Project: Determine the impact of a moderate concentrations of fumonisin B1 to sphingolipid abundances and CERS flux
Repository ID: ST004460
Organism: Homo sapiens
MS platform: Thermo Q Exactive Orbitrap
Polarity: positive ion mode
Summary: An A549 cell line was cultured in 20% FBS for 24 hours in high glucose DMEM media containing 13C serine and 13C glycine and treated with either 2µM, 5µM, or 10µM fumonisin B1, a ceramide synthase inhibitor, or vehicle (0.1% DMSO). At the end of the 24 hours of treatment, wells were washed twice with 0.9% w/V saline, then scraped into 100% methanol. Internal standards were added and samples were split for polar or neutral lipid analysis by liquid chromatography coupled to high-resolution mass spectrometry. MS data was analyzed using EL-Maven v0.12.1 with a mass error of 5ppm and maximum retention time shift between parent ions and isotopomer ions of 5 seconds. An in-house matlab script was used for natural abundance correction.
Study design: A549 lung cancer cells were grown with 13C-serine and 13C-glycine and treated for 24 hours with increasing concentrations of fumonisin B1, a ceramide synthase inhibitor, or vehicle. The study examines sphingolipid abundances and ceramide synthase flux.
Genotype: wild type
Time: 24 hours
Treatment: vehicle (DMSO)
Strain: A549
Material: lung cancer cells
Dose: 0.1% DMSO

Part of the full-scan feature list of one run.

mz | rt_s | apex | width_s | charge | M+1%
416.265 | 272 | 3.8e5 | 21 | - | -
295.191 | 272 | 3.3e5 | 9 | - | -
364.233 | 272 | 2.4e5 | 55 | - | -
422.239 | 272 | 2.3e5 | 22 | - | -
253.180 | 272 | 2.1e5 | 31 | 1 | 19
488.286 | 272 | 1.5e5 | 65 | - | -
441.210 | 277 | 2.2e5 | 18 | 1 | 24
367.173 | 278 | 4.8e5 | 14 | - | -
490.301 | 278 | 2.6e5 | 31 | - | -
344.243 | 278 | 2.4e5 | 13 | 1 | 17
383.147 | 278 | 1.9e5 | 14 | - | -
448.291 | 278 | 1.7e5 | 39 | - | -
339.217 | 278 | 1.6e5 | 16 | - | -
287.185 | 278 | 2.1e5 | 10 | - | -
615.405 | 279 | 1.0e6 | 5 | 1 | 31
255.196 | 280 | 4.8e5 | 8 | - | -
410.239 | 280 | 1.7e5 | 17 | - | -
237.185 | 280 | 2.4e5 | 12 | - | -
434.275 | 282 | 2.8e5 | 60 | - | -
228.196 | 282 | 2.6e5 | 7 | - | -
257.175 | 282 | 2.2e5 | 10 | 1 | 15
271.154 | 282 | 2.0e5 | 9 | - | -
378.249 | 284 | 2.9e5 | 28 | - | -
452.250 | 284 | 1.2e6 | 9 | 1 | 19
341.232 | 284 | 3.9e5 | 6 | 1 | 18
358.259 | 284 | 1.9e5 | 8 | 1 | 21
304.212 | 285 | 2.8e5 | 21 | 1 | 14
341.157 | 286 | 2.7e5 | 11 | - | -
329.175 | 287 | 7.3e5 | 5 | 1 | 21
315.159 | 287 | 2.3e5 | 5 | 1 | 20
430.244 | 287 | 1.6e5 | 49 | - | -
336.202 | 288 | 1.2e6 | 10 | 1 | 13
450.270 | 288 | 4.4e5 | 32 | - | -
392.228 | 288 | 4.2e5 | 62 | - | -
329.196 | 288 | 2.5e5 | 13 | - | -
369.227 | 288 | 1.8e5 | 79 | - | -
446.275 | 288 | 1.7e5 | 63 | - | -
334.223 | 290 | 2.4e5 | 9 | - | -
432.260 | 291 | 6.1e5 | 15 | 1 | 18
304.176 | 291 | 1.9e5 | 12 | - | -
376.260 | 293 | 8.3e5 | 5 | 1 | 19
279.193 | 293 | 3.8e5 | 5 | - | -
398.242 | 293 | 1.9e5 | 5 | - | -
257.211 | 294 | 2.9e5 | 6 | 1 | 15
291.217 | 294 | 2.3e5 | 17 | - | -
390.249 | 294 | 3.8e5 | 33 | - | -
460.291 | 294 | 3.2e5 | 27 | 1 | 24
299.258 | 294 | 1.8e5 | 5 | - | -
313.198 | 295 | 2.3e5 | 17 | - | -
343.248 | 295 | 2.1e5 | 8 | - | -
316.212 | 296 | 1.7e5 | 13 | - | -
517.212 | 296 | 2.0e5 | 9 | - | -
383.168 | 297 | 8.8e5 | 6 | 1 | 19
399.142 | 297 | 4.0e5 | 6 | 1 | 18
360.238 | 298 | 4.2e5 | 39 | 1 | 21
534.327 | 298 | 1.9e5 | 25 | - | -
388.270 | 298 | 1.6e5 | 34 | - | -
352.269 | 298 | 1.7e6 | 17 | 1 | 17
449.811 | 298 | 8.4e5 | 12 | - | -
516.209 | 298 | 7.7e5 | 9 | - | -
320.207 | 298 | 4.4e5 | 7 | 1 | 15
308.243 | 298 | 4.3e5 | 19 | 1 | 17
515.349 | 298 | 2.7e5 | 10 | 2 | 56
493.335 | 299 | 7.2e5 | 10 | 2 | 51
361.256 | 299 | 5.6e5 | 10 | 2 | 38
335.243 | 299 | 3.0e5 | 16 | 1 | 18
374.756 | 299 | 2.2e5 | 13 | - | -
709.435 | 299 | 1.6e5 | 12 | - | -
445.277 | 299 | 9.6e5 | 15 | - | -
357.225 | 299 | 5.1e5 | 19 | 1 | 18
449.309 | 300 | 2.0e6 | 11 | - | -
471.322 | 300 | 1.2e6 | 11 | 2 | 57
383.771 | 300 | 1.1e6 | 12 | - | -
401.251 | 300 | 8.4e5 | 18 | - | -
705.483 | 300 | 8.3e5 | 12 | - | -
748.506 | 300 | 6.7e5 | 12 | - | -
363.734 | 300 | 2.6e5 | 11 | - | -
384.273 | 300 | 2.5e5 | 14 | - | -
665.409 | 300 | 2.4e5 | 12 | - | -
306.290 | 300 | 2.2e5 | 5 | - | -
578.360 | 300 | 1.5e5 | 10 | 1 | 40
407.760 | 300 | 2.3e5 | 12 | - | -
461.251 | 301 | 2.3e5 | 16 | - | -
379.269 | 301 | 1.9e5 | 15 | - | -
573.404 | 302 | 1.6e6 | 13 | - | -
621.382 | 302 | 4.0e5 | 13 | - | -
434.239 | 302 | 3.3e5 | 18 | 1 | 21
385.747 | 302 | 3.2e5 | 12 | - | -
549.304 | 302 | 3.1e5 | 14 | 1 | 23
505.278 | 302 | 2.9e5 | 15 | 1 | 29
530.381 | 302 | 2.7e5 | 14 | 1 | 16
429.774 | 302 | 2.5e5 | 11 | 2 | 29
450.312 | 302 | 2.2e5 | 10 | - | -
271.190 | 302 | 2.1e5 | 14 | - | -
706.486 | 302 | 2.1e5 | 11 | 1 | 23
637.356 | 302 | 2.0e5 | 13 | - | -
555.312 | 302 | 1.7e5 | 15 | - | -
345.191 | 302 | 1.6e5 | 10 | - | -
311.222 | 302 | 1.8e5 | 31 | - | -
486.354 | 303 | 2.0e5 | 14 | - | -
